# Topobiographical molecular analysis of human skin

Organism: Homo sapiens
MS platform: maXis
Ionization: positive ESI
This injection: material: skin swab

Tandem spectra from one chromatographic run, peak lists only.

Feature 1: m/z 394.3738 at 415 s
BEGIN PEAKS
133.0858: 0.19
134.0894: 0.04
141.1190: 0.05
151.0968: 0.09
152.1097: 0.03
183.2090: 0.04
195.1222: 1.00
196.1259: 0.14
267.1672: 0.03
271.2653: 0.06
315.2899: 0.03
377.3253: 0.66
378.3300: 0.28
END PEAKS

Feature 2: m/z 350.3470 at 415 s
BEGIN PEAKS
107.0700: 0.04
119.0872: 0.04
127.1635: 0.03
133.0857: 0.20
134.0934: 0.03
141.1654: 0.05
148.1077: 0.03
151.0962: 1.00
152.0977: 0.08
227.2373: 0.03
257.2265: 0.04
271.2650: 0.03
317.2427: 0.03
332.2696: 0.05
333.2964: 0.19
334.3024: 0.06
END PEAKS

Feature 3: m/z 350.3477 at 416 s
BEGIN PEAKS
127.1496: 0.06
133.0861: 0.11
151.0967: 1.00
152.1005: 0.09
183.2099: 0.03
331.2643: 0.04
333.3004: 0.32
334.3040: 0.04
END PEAKS

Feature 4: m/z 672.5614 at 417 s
BEGIN PEAKS
103.0749: 0.07
115.1110: 0.33
117.0901: 0.11
124.0773: 0.07
136.1200: 0.10
147.0763: 0.07
155.0441: 0.07
161.9544: 0.07
171.0974: 0.16
173.1527: 1.00
174.1590: 0.11
175.1301: 0.16
184.0694: 0.08
231.1937: 0.40
231.2298: 0.08
249.2050: 0.13
289.2382: 0.17
290.2410: 0.07
291.2404: 0.09
299.8183: 0.08
319.1435: 0.08
319.1896: 0.08
337.0971: 0.16
345.1950: 0.07
348.2825: 0.10
355.2892: 0.13
367.2603: 0.08
387.2265: 0.08
417.1366: 0.08
451.7990: 0.07
483.3537: 0.07
637.4189: 0.09
655.5000: 0.27
656.4319: 0.08
656.5012: 0.08
657.5103: 0.07
END PEAKS

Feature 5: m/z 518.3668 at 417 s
BEGIN PEAKS
109.0614: 0.05
111.1182: 0.04
133.0841: 0.09
141.1174: 0.03
162.9046: 0.04
163.0391: 0.03
163.0721: 0.03
166.0997: 0.03
177.0930: 0.09
178.0928: 0.03
178.9960: 0.04
197.2192: 0.04
215.1313: 0.03
221.1360: 0.06
222.1423: 0.04
226.0800: 0.04
227.1634: 0.04
231.0937: 0.05
239.1479: 0.06
240.1493: 0.04
271.0941: 0.04
281.2441: 0.05
305.1537: 0.03
332.8625: 0.04
333.2945: 0.03
351.2236: 0.04
421.3523: 1.00
422.3562: 0.36
423.3615: 0.12
438.3772: 0.43
439.3815: 0.15
455.2242: 0.05
465.3630: 0.03
483.2840: 0.05
488.3541: 0.03
503.3618: 0.03
END PEAKS

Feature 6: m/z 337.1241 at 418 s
BEGIN PEAKS
111.0805: 0.34
123.0408: 0.39
125.0158: 0.34
149.1305: 0.39
163.9874: 0.34
165.1693: 0.27
179.0998: 0.34
197.1946: 0.30
225.0409: 0.38
235.1370: 0.41
291.1909: 1.00
301.0348: 0.39
319.2820: 0.34
335.1218: 0.27
335.1844: 0.57
335.2547: 0.45
END PEAKS

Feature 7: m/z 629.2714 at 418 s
BEGIN PEAKS
105.0686: 0.49
117.0659: 0.41
135.0713: 0.39
137.1006: 0.61
141.1159: 0.41
148.0762: 0.43
157.1031: 0.41
163.0749: 0.65
164.0777: 1.00
165.0789: 0.37
203.1743: 0.37
209.1115: 0.37
221.1419: 0.49
233.1140: 0.41
234.1199: 0.41
236.0983: 0.37
245.0624: 0.37
254.1110: 0.57
261.1081: 0.57
293.2077: 0.43
299.1577: 0.39
303.2327: 0.39
311.3023: 0.49
343.2032: 0.37
353.3170: 0.39
362.1990: 0.49
399.1992: 0.39
399.2390: 0.41
448.3750: 0.63
449.3007: 0.45
501.2986: 0.41
545.2642: 0.41
546.3933: 0.39
606.3165: 0.53
626.3195: 0.47
627.3981: 0.53
END PEAKS

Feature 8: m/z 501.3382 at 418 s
BEGIN PEAKS
105.0319: 0.10
107.0691: 0.09
124.9914: 0.08
133.0844: 0.09
144.0707: 0.11
149.1353: 0.11
167.0722: 0.11
177.0904: 0.23
177.1071: 0.09
221.1376: 0.08
223.9863: 0.09
227.2426: 0.08
239.1441: 0.30
240.1491: 0.14
251.0493: 0.09
257.1499: 0.08
271.2644: 0.17
272.2672: 0.09
273.1790: 0.99
274.1768: 0.15
277.2103: 0.10
289.1975: 0.09
314.2045: 0.09
315.2867: 0.09
336.7514: 0.11
401.1958: 0.11
405.3521: 0.08
407.3318: 0.09
415.1898: 0.17
418.1118: 0.08
421.3524: 1.00
422.3487: 0.28
422.3994: 0.11
423.3555: 0.09
438.0568: 0.08
499.3761: 0.15
END PEAKS

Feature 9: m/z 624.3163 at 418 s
BEGIN PEAKS
105.0333: 0.33
129.0943: 0.05
133.0852: 0.05
163.0755: 1.00
164.0799: 0.15
168.1069: 0.05
183.0162: 0.05
190.1199: 0.05
193.1225: 0.04
221.1167: 0.13
233.1717: 0.04
240.1819: 0.04
242.1579: 0.04
251.1406: 0.04
254.1395: 0.04
281.1634: 0.04
285.2586: 0.04
294.2128: 0.04
311.2984: 0.06
319.1896: 0.04
356.1404: 0.05
369.1300: 0.10
370.1302: 0.06
374.8007: 0.05
381.3518: 0.04
409.3446: 0.05
421.3214: 0.04
423.2947: 0.04
425.3588: 0.04
427.1721: 0.12
428.1653: 0.07
436.3316: 0.05
581.8694: 0.04
607.2535: 0.09
611.4619: 0.05
621.4374: 0.05
END PEAKS

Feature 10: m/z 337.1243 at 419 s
BEGIN PEAKS
129.0559: 0.60
129.1305: 0.52
133.1005: 0.27
135.0828: 0.40
135.1129: 0.46
147.1149: 0.48
151.1085: 0.40
199.0943: 0.48
223.1748: 0.60
226.1847: 0.40
242.1579: 0.46
243.2141: 0.48
261.1698: 0.42
265.2619: 0.42
275.1585: 0.40
292.1873: 0.40
292.2519: 0.48
295.0592: 0.44
319.2538: 0.31
321.3129: 0.35
335.1245: 1.00
335.2170: 0.37
335.2519: 0.75
335.2961: 0.52
END PEAKS

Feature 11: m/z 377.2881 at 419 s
BEGIN PEAKS
120.0838: 0.04
132.9974: 0.06
133.0835: 0.04
134.0888: 0.06
135.1036: 0.06
150.0643: 0.04
152.0596: 0.06
153.0710: 0.04
159.0002: 0.04
163.1458: 0.05
166.0835: 0.09
175.0161: 0.08
182.1002: 0.05
194.9975: 0.05
195.1229: 0.19
196.1332: 0.05
215.0265: 0.03
231.1391: 0.04
232.0710: 0.05
233.0383: 0.05
251.0468: 1.00
255.1374: 0.09
256.1339: 0.06
308.3014: 0.06
310.2104: 0.04
359.2538: 0.05
372.1650: 0.05
374.3026: 0.04
375.3120: 0.05
END PEAKS

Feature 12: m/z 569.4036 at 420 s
BEGIN PEAKS
133.0865: 0.06
177.1098: 0.06
183.2085: 0.05
209.1748: 0.03
211.2003: 0.06
221.1399: 0.05
265.1559: 0.05
282.1282: 0.04
315.3065: 0.05
371.2277: 0.10
372.2288: 0.04
443.3313: 0.12
444.3345: 0.04
471.7064: 0.03
487.3609: 1.00
488.3629: 0.40
489.3599: 0.07
490.3584: 0.03
546.3621: 0.05
552.3625: 0.04
553.4275: 0.24
554.4307: 0.07
END PEAKS

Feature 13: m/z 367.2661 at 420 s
BEGIN PEAKS
151.1818: 0.04
171.1130: 0.03
176.0030: 0.03
180.0963: 0.04
193.0783: 0.03
196.0177: 0.03
215.1401: 0.03
227.1815: 0.04
241.1010: 0.03
272.0620: 0.03
286.1343: 0.03
287.1288: 0.04
303.1465: 0.05
317.2498: 0.04
321.1576: 0.04
322.1532: 0.04
339.1600: 0.04
365.1364: 1.00
365.2653: 0.22
END PEAKS

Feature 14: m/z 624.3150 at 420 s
BEGIN PEAKS
105.0336: 0.42
106.0357: 0.08
110.9716: 0.04
137.0949: 0.03
161.0651: 0.04
163.0747: 1.00
164.0760: 0.07
166.0921: 0.05
168.0245: 0.03
168.1044: 0.04
193.1198: 0.04
204.1305: 0.04
206.1180: 0.04
210.1594: 0.04
217.0837: 0.05
219.1400: 0.04
220.8110: 0.03
221.1165: 0.24
222.1209: 0.05
278.1844: 0.04
283.1338: 0.04
288.2180: 0.04
296.1531: 0.04
321.1321: 0.03
322.1612: 0.05
335.1372: 0.04
337.1091: 0.05
369.1343: 0.06
370.1368: 0.05
378.1840: 0.04
427.1757: 0.06
430.3716: 0.06
485.2924: 0.03
487.3598: 0.04
551.1611: 0.03
621.3886: 0.05
END PEAKS

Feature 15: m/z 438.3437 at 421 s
BEGIN PEAKS
111.0826: 0.03
127.1478: 0.05
133.0868: 0.18
151.0948: 0.05
177.1118: 0.07
183.2105: 0.10
221.1348: 0.05
239.1483: 0.54
240.1533: 0.11
271.2652: 0.08
272.2591: 0.04
315.2880: 0.07
333.2996: 0.04
338.2051: 0.03
377.3203: 0.04
421.3525: 1.00
422.3571: 0.40
422.4118: 0.03
423.3579: 0.06
END PEAKS

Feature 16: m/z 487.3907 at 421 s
BEGIN PEAKS
99.0439: 0.51
103.0366: 0.62
105.0687: 0.51
125.1004: 0.67
133.0502: 0.59
141.1174: 0.49
151.1036: 0.59
174.1353: 0.51
175.0456: 0.38
175.0679: 0.49
178.1061: 0.54
185.0472: 0.54
194.1102: 0.62
218.1073: 0.54
229.2023: 0.36
235.1432: 0.49
247.1991: 0.51
247.2241: 0.69
260.1501: 1.00
260.7877: 0.49
279.2234: 0.49
336.2009: 0.51
372.2879: 0.59
417.2221: 0.62
445.3273: 0.54
448.1386: 0.54
467.3939: 0.41
468.3739: 0.38
469.8129: 0.64
469.9335: 0.51
END PEAKS

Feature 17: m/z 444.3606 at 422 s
BEGIN PEAKS
93.0723: 0.91
105.0687: 0.86
123.0850: 1.00
149.0456: 0.91
165.1045: 0.91
183.1723: 1.00
188.1276: 0.91
191.1384: 0.95
200.0353: 0.91
209.1892: 0.91
255.0628: 0.86
281.2338: 0.64
382.1419: 0.95
406.0851: 0.91
429.9309: 0.95
442.3407: 0.77
442.3703: 0.95
END PEAKS

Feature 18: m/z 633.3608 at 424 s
BEGIN PEAKS
109.1010: 0.14
127.0672: 0.14
133.0852: 0.39
142.1207: 0.15
142.9379: 0.27
166.0896: 0.29
175.0943: 0.15
177.1109: 0.14
187.1166: 0.19
195.0637: 0.16
195.1170: 0.14
198.1363: 0.14
239.0837: 0.28
243.1198: 0.21
255.1402: 0.17
265.1057: 0.17
287.1456: 0.21
302.2678: 0.15
311.2955: 0.28
318.7177: 0.15
320.2137: 0.15
347.9565: 0.18
370.2041: 0.15
394.4392: 0.16
405.4685: 0.18
443.2281: 0.15
513.3759: 1.00
514.3790: 0.33
529.3690: 0.24
553.4271: 0.15
554.4335: 0.16
623.9440: 0.15
630.2379: 0.22
630.3152: 0.21
630.4343: 0.18
631.4396: 0.45
END PEAKS

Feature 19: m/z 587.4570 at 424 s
BEGIN PEAKS
102.0742: 0.26
133.0842: 0.50
157.0883: 0.32
166.1280: 0.24
177.1063: 0.40
179.0654: 0.25
212.0747: 0.24
237.0771: 0.25
265.1758: 0.27
268.1920: 0.26
297.2457: 0.23
311.2094: 0.24
311.2521: 0.38
339.7244: 0.25
365.1301: 0.27
365.2593: 0.24
371.2262: 0.26
371.7780: 0.25
375.1954: 0.24
391.2631: 0.26
429.2841: 0.24
429.3706: 0.24
480.2473: 0.24
509.4054: 1.00
510.3403: 0.24
526.3042: 0.26
548.0991: 0.25
570.3884: 0.27
578.9146: 0.43
579.4156: 0.37
579.6899: 0.24
579.9101: 0.33
581.3937: 0.42
END PEAKS

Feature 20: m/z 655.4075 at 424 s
BEGIN PEAKS
159.0831: 0.05
187.0975: 0.05
209.1519: 0.04
220.1646: 0.05
231.1941: 0.04
233.0839: 0.05
233.1780: 0.06
245.1373: 0.05
311.2548: 0.04
312.2639: 0.06
338.1118: 0.04
353.2239: 0.05
361.1936: 0.05
365.1367: 0.25
366.1338: 0.13
367.1388: 0.04
401.3037: 0.05
435.3276: 0.05
483.3783: 0.10
484.3615: 0.03
484.3940: 0.08
493.8310: 0.05
531.3843: 0.04
553.4334: 0.08
570.4534: 0.07
571.4560: 0.04
575.4135: 1.00
576.4198: 0.27
576.4831: 0.05
577.4177: 0.05
604.9343: 0.05
623.4226: 0.04
641.5001: 0.05
652.3639: 0.05
END PEAKS

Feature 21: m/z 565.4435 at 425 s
BEGIN PEAKS
125.0981: 0.13
133.0859: 0.50
162.0911: 0.13
177.1196: 0.13
211.1144: 0.13
221.1408: 0.14
283.1974: 0.16
285.2816: 0.19
311.2570: 0.34
312.2675: 0.15
317.7067: 0.17
326.2097: 0.16
340.2080: 0.15
341.2760: 0.13
349.7774: 0.13
376.2802: 0.13
377.2141: 0.18
458.7828: 0.22
483.4196: 0.13
487.3583: 0.19
500.6002: 0.14
514.3721: 0.19
515.3676: 0.13
516.8423: 0.14
517.3388: 0.14
519.3350: 0.13
535.3827: 0.15
546.3918: 0.13
547.3660: 0.21
556.8995: 1.00
557.3985: 0.54
558.8915: 0.21
559.3705: 0.33
559.8834: 0.19
563.3436: 0.26
END PEAKS

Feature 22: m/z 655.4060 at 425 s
BEGIN PEAKS
99.0537: 0.06
106.0471: 0.06
115.1124: 0.06
123.1180: 0.06
125.0567: 0.07
133.0823: 0.06
145.0998: 0.07
160.0851: 0.08
175.1468: 0.06
209.1575: 0.06
233.2052: 0.06
242.0559: 0.06
249.1471: 0.06
255.1644: 0.06
265.1303: 0.08
288.1572: 0.07
301.1325: 0.06
301.8391: 0.09
311.2551: 0.11
337.1034: 0.11
365.1375: 0.15
366.1393: 0.08
387.2814: 0.08
409.2924: 0.07
554.4326: 0.11
555.4207: 0.06
569.3202: 0.06
572.4655: 0.11
573.4529: 0.07
575.4111: 1.00
576.4173: 0.36
577.4107: 0.06
577.7047: 0.07
596.3895: 0.07
604.8808: 0.06
607.9225: 0.06
END PEAKS

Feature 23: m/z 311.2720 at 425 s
BEGIN PEAKS
105.0666: 0.37
109.1030: 0.39
121.0969: 0.43
133.0869: 0.37
149.0553: 0.39
163.1433: 0.43
219.2097: 0.37
249.2476: 0.41
269.2021: 0.39
275.1981: 0.37
276.2050: 0.43
294.2402: 0.39
309.1277: 1.00
309.1684: 0.33
309.2097: 0.37
END PEAKS

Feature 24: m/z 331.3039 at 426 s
BEGIN PEAKS
101.0563: 0.07
102.0621: 0.06
105.0311: 0.07
109.1009: 0.08
111.1177: 0.10
113.1372: 0.07
123.1158: 0.06
129.0579: 0.07
131.0899: 0.06
137.1333: 0.11
147.1174: 0.06
149.0286: 0.07
149.0596: 0.45
150.0631: 0.12
151.0719: 0.07
151.0914: 0.08
159.1156: 0.07
221.2235: 0.05
239.2356: 0.24
240.2410: 0.13
257.2449: 0.06
258.2607: 0.06
262.9239: 0.06
275.2580: 0.06
289.1233: 0.08
295.2710: 0.06
296.2592: 0.07
310.1824: 0.07
311.2695: 0.05
313.2731: 1.00
314.2750: 0.09
END PEAKS

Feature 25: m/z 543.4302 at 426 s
BEGIN PEAKS
107.0876: 0.12
124.0828: 0.11
125.1337: 0.13
133.0867: 0.32
134.0911: 0.19
153.0897: 0.12
177.1128: 0.18
185.0661: 0.12
205.1600: 0.11
210.1248: 0.12
227.1306: 0.11
233.0322: 0.11
243.1614: 0.11
245.0345: 0.11
247.0959: 0.11
276.1653: 0.23
308.2212: 0.12
320.1744: 0.14
367.2338: 0.11
374.2699: 0.14
413.2841: 0.11
415.3237: 0.11
436.7766: 0.19
439.2687: 0.24
483.8569: 0.12
484.8764: 0.12
492.3646: 0.42
494.8418: 0.11
510.0048: 0.13
510.2726: 0.11
524.4492: 0.11
527.3170: 0.11
534.8879: 1.00
535.3857: 0.43
535.8943: 0.21
536.3762: 0.14
END PEAKS

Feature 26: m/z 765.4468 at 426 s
BEGIN PEAKS
142.9374: 0.29
143.1083: 0.32
181.0902: 0.30
197.8815: 0.35
214.1061: 0.25
229.0161: 0.26
245.1372: 0.29
246.1811: 0.25
255.1422: 0.27
267.1315: 0.25
273.1407: 0.27
276.8497: 0.30
282.2313: 0.25
285.0875: 0.26
286.6843: 0.27
328.1459: 0.27
331.2216: 0.25
348.1862: 0.29
349.2034: 0.26
376.2070: 0.26
439.2729: 0.29
476.5030: 0.29
513.3924: 0.27
525.2053: 0.26
588.0919: 0.31
601.9472: 0.27
645.4590: 1.00
646.4586: 0.69
647.3965: 0.27
647.4640: 0.31
661.4448: 0.45
663.4660: 0.68
664.4739: 0.78
665.4766: 0.51
686.5289: 0.32
761.5099: 0.36
END PEAKS

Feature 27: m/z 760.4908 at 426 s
BEGIN PEAKS
105.0360: 0.04
175.1021: 0.04
177.1125: 0.03
191.0696: 0.03
193.0949: 0.03
195.1447: 0.04
212.1296: 0.04
220.2146: 0.04
239.0880: 0.04
251.0746: 0.03
281.2535: 0.03
317.9478: 0.05
351.8947: 0.04
381.3183: 0.04
408.3745: 0.04
421.3487: 0.04
427.2005: 0.06
437.2708: 0.03
501.2187: 0.03
511.3600: 0.03
513.1870: 0.03
547.3218: 0.03
601.8057: 0.03
609.7770: 0.05
635.3929: 0.03
645.4512: 0.05
661.5170: 0.03
661.6586: 0.03
663.3576: 0.04
663.4653: 1.00
664.4673: 0.37
665.4711: 0.12
666.4718: 0.05
668.3596: 0.03
682.4131: 0.03
705.5093: 0.05
END PEAKS

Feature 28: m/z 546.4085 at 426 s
BEGIN PEAKS
102.0662: 0.14
111.0722: 0.07
124.0817: 0.08
133.0869: 0.09
178.1088: 0.07
179.1051: 0.08
221.1404: 0.07
252.1626: 0.07
265.1627: 0.07
279.1535: 0.08
295.1891: 0.07
295.6914: 0.07
314.0637: 0.08
377.2122: 0.07
379.1938: 0.07
446.7549: 0.08
447.2677: 0.07
487.1248: 0.07
494.8387: 0.09
494.8784: 0.07
497.3134: 0.09
497.8165: 0.08
505.6796: 0.08
510.3534: 0.11
534.8847: 0.32
535.3914: 0.19
535.8942: 0.33
537.3650: 0.12
537.5009: 0.08
537.8651: 0.20
537.9066: 0.07
543.1761: 0.08
543.4006: 0.54
543.9014: 1.00
544.4033: 0.28
544.8951: 0.17
END PEAKS

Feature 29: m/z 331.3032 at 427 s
BEGIN PEAKS
95.0848: 0.20
105.0346: 0.10
109.1010: 0.22
113.0622: 0.05
114.1036: 0.05
115.0719: 0.05
121.0685: 0.06
123.1195: 0.18
126.1432: 0.06
127.1501: 0.05
137.1323: 0.04
139.1499: 0.05
142.0756: 0.05
149.0597: 0.58
149.1306: 0.06
150.0624: 0.15
163.1434: 0.05
165.1594: 0.05
167.1546: 0.06
180.1808: 0.05
209.1202: 0.05
219.2068: 0.07
221.2253: 0.06
222.2314: 0.05
239.2374: 0.52
240.2359: 0.07
257.2445: 0.14
275.2628: 0.09
295.2814: 0.05
298.2783: 0.06
309.9935: 0.05
313.2737: 1.00
314.2760: 0.22
329.3175: 0.06
END PEAKS

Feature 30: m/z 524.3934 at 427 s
BEGIN PEAKS
133.0842: 0.11
149.0973: 0.10
159.0992: 0.09
165.1250: 0.07
177.0835: 0.06
177.1104: 0.08
199.1197: 0.05
211.1472: 0.05
232.1257: 0.05
276.1522: 0.06
318.1925: 0.06
350.2706: 0.06
359.2502: 0.12
414.7487: 0.06
417.2441: 0.06
421.2453: 0.08
422.2567: 0.05
472.8297: 0.08
489.3615: 0.06
502.3589: 0.06
512.8720: 0.45
513.3770: 0.21
513.8710: 0.31
515.3515: 0.34
515.8524: 0.15
516.3553: 0.12
521.2148: 0.06
521.3824: 0.85
521.8838: 1.00
522.2319: 0.07
522.3857: 0.33
522.8865: 0.13
END PEAKS

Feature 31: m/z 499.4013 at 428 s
BEGIN PEAKS
102.0702: 0.04
133.0857: 0.14
146.0919: 0.04
177.0935: 0.05
177.1098: 0.09
219.1421: 0.04
254.1461: 0.04
265.1689: 0.10
285.2820: 0.04
286.2805: 0.05
297.2182: 0.04
350.2744: 0.05
373.2130: 0.06
383.2504: 0.05
384.2386: 0.09
392.7411: 0.05
393.7584: 0.04
395.2284: 0.05
448.3377: 0.04
479.3326: 0.04
482.3493: 0.08
483.3388: 0.06
490.8591: 1.00
491.3618: 0.58
491.8569: 0.16
492.3586: 0.08
493.3351: 0.27
493.8369: 0.20
494.3406: 0.10
496.3125: 0.05
497.2894: 0.04
497.3633: 0.08
END PEAKS

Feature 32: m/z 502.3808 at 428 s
BEGIN PEAKS
124.0774: 0.10
133.0856: 0.37
165.0918: 0.10
177.1107: 0.17
217.1072: 0.15
221.1432: 0.15
221.1953: 0.11
233.0717: 0.12
243.1491: 0.12
245.1341: 0.11
276.1609: 0.14
305.7515: 0.10
308.9547: 0.13
321.1678: 0.11
359.2439: 0.13
373.7740: 0.11
395.2350: 0.19
396.2417: 0.11
421.1921: 0.22
422.1980: 0.19
439.2109: 0.24
465.0503: 0.11
465.3221: 0.13
482.3871: 0.14
490.8589: 0.78
491.3576: 0.86
491.8642: 0.35
492.3677: 0.10
493.3383: 0.62
493.8391: 0.49
497.8506: 0.11
499.3712: 1.00
499.8705: 0.74
500.3245: 0.14
500.3717: 0.32
500.8634: 0.19
END PEAKS

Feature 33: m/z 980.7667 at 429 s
BEGIN PEAKS
91.0521: 0.49
149.0904: 0.54
177.1152: 0.56
181.0956: 0.44
221.1391: 0.44
243.1274: 0.54
250.1776: 0.47
303.2155: 0.49
309.1959: 0.44
311.3010: 1.00
313.1660: 0.58
317.1224: 0.44
369.3820: 0.49
386.4008: 0.60
396.3525: 0.49
407.2238: 0.44
422.2771: 0.47
423.2459: 0.49
423.3646: 0.47
471.2471: 0.42
483.3630: 0.44
485.2966: 0.37
487.2874: 0.65
507.3502: 0.42
524.3856: 0.44
601.4255: 0.44
681.6553: 0.54
725.5371: 0.47
791.5024: 0.44
883.5911: 0.91
887.5137: 0.47
963.6481: 0.42
976.5838: 0.44
977.6259: 0.37
END PEAKS

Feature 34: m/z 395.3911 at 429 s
BEGIN PEAKS
95.0848: 0.11
105.0696: 0.14
107.0842: 0.10
109.1003: 0.13
111.1171: 0.15
117.0706: 0.15
123.1160: 0.13
125.1323: 0.13
129.0686: 0.10
131.0857: 0.19
133.1016: 0.56
137.1322: 0.14
145.1014: 1.00
146.1050: 0.12
147.1154: 0.48
151.1494: 0.10
157.1010: 0.21
159.1160: 0.61
161.1319: 0.19
173.1324: 0.34
175.1479: 0.12
187.1479: 0.13
199.1484: 0.15
201.1624: 0.14
213.1638: 0.20
241.1955: 0.20
247.2438: 0.10
255.2124: 0.23
256.2163: 0.10
261.2579: 0.12
275.2740: 0.21
285.2603: 0.11
289.2874: 0.17
290.2889: 0.10
327.3077: 0.10
329.3193: 0.14
END PEAKS

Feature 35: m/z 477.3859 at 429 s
BEGIN PEAKS
102.0662: 0.08
117.0918: 0.10
133.0862: 0.11
159.1231: 0.08
177.1145: 0.14
203.1800: 0.10
221.1391: 0.16
232.1317: 0.08
273.1111: 0.08
275.1949: 0.07
276.1562: 0.08
295.6960: 0.08
298.1649: 0.09
308.7197: 0.07
318.2067: 0.07
328.2576: 0.07
330.2426: 0.07
362.2196: 0.08
370.7355: 0.19
377.2226: 0.10
423.3644: 0.09
437.3167: 0.07
443.3608: 0.07
460.3427: 0.12
468.8473: 1.00
469.1624: 0.08
469.3458: 0.53
469.4208: 0.07
469.8489: 0.50
471.3201: 0.48
471.8232: 0.31
END PEAKS

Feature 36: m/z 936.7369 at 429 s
BEGIN PEAKS
121.0597: 0.33
131.0694: 0.34
133.0869: 0.57
141.0891: 0.34
159.1031: 0.36
162.9885: 0.31
235.1250: 0.31
265.1641: 0.28
311.2954: 0.30
313.2926: 0.41
327.2966: 0.36
329.3031: 0.33
343.2255: 0.36
351.2387: 0.54
367.1539: 0.33
381.2990: 0.49
395.3794: 0.36
427.2147: 0.34
428.2120: 0.23
450.2581: 0.36
463.2769: 0.34
486.2914: 0.30
546.3549: 0.31
546.8475: 0.33
573.3550: 0.34
671.4936: 0.31
832.4324: 0.31
919.6549: 1.00
920.6556: 0.30
933.5358: 0.39
933.5958: 0.28
934.5060: 0.34
934.8362: 0.34
END PEAKS

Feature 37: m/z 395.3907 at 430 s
BEGIN PEAKS
91.0552: 0.15
93.0684: 0.13
105.0682: 0.35
107.0868: 0.18
109.1001: 0.24
117.0689: 0.19
119.0843: 0.23
121.1003: 0.14
129.0682: 0.14
131.0856: 0.34
133.0999: 0.51
134.1036: 0.14
135.1185: 0.14
145.1004: 1.00
147.1175: 0.31
148.1205: 0.17
149.1303: 0.13
157.1037: 0.19
159.1156: 0.65
161.1326: 0.16
165.1638: 0.20
173.1330: 0.30
199.1487: 0.31
201.1666: 0.18
213.1633: 0.31
215.1788: 0.16
227.1802: 0.16
241.1962: 0.36
255.2118: 0.30
275.2748: 0.31
276.2715: 0.18
289.2867: 0.18
297.2646: 0.15
301.2938: 0.14
315.3143: 0.16
329.3152: 0.18
END PEAKS

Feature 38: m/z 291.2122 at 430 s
BEGIN PEAKS
103.0525: 0.03
105.0727: 0.04
118.0422: 0.11
133.0656: 0.17
134.0664: 0.04
161.0600: 1.00
162.0640: 0.12
179.0704: 0.23
180.0718: 0.05
END PEAKS

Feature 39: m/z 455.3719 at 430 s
BEGIN PEAKS
107.0856: 0.09
113.1338: 0.09
177.1076: 0.13
221.1361: 0.14
241.1968: 0.08
285.2787: 0.13
300.9004: 0.08
304.1128: 0.08
309.1923: 0.09
326.2938: 0.08
329.3051: 0.11
330.2437: 0.08
340.2099: 0.15
340.7167: 0.11
351.2032: 0.14
351.6994: 0.12
370.1848: 0.08
374.7685: 0.10
381.3611: 0.08
436.3672: 0.10
446.8304: 1.00
446.9034: 0.11
447.3304: 0.93
447.8305: 0.33
448.3377: 0.16
448.8333: 0.09
449.3108: 0.65
449.8094: 0.55
450.3108: 0.08
453.4023: 0.10
END PEAKS

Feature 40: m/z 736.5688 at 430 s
BEGIN PEAKS
102.0682: 0.59
108.0155: 0.48
164.1046: 0.48
173.1564: 0.55
188.1023: 0.48
221.1372: 0.50
222.1395: 0.48
252.1784: 0.52
274.1780: 0.52
287.1794: 0.48
294.6769: 0.57
311.2958: 0.80
312.3104: 0.55
321.2319: 0.48
367.1919: 0.50
384.9180: 0.55
387.7668: 0.57
409.8478: 0.55
410.9473: 0.45
417.9981: 0.55
440.2986: 1.00
457.1713: 0.48
517.7551: 0.45
531.3606: 0.45
551.1658: 0.52
555.3058: 0.57
563.3799: 0.61
567.4149: 0.48
570.9058: 0.48
614.3761: 0.45
717.7234: 0.45
718.5280: 0.64
732.5760: 0.45
733.5718: 0.98
734.4188: 0.57
734.9496: 0.48
END PEAKS
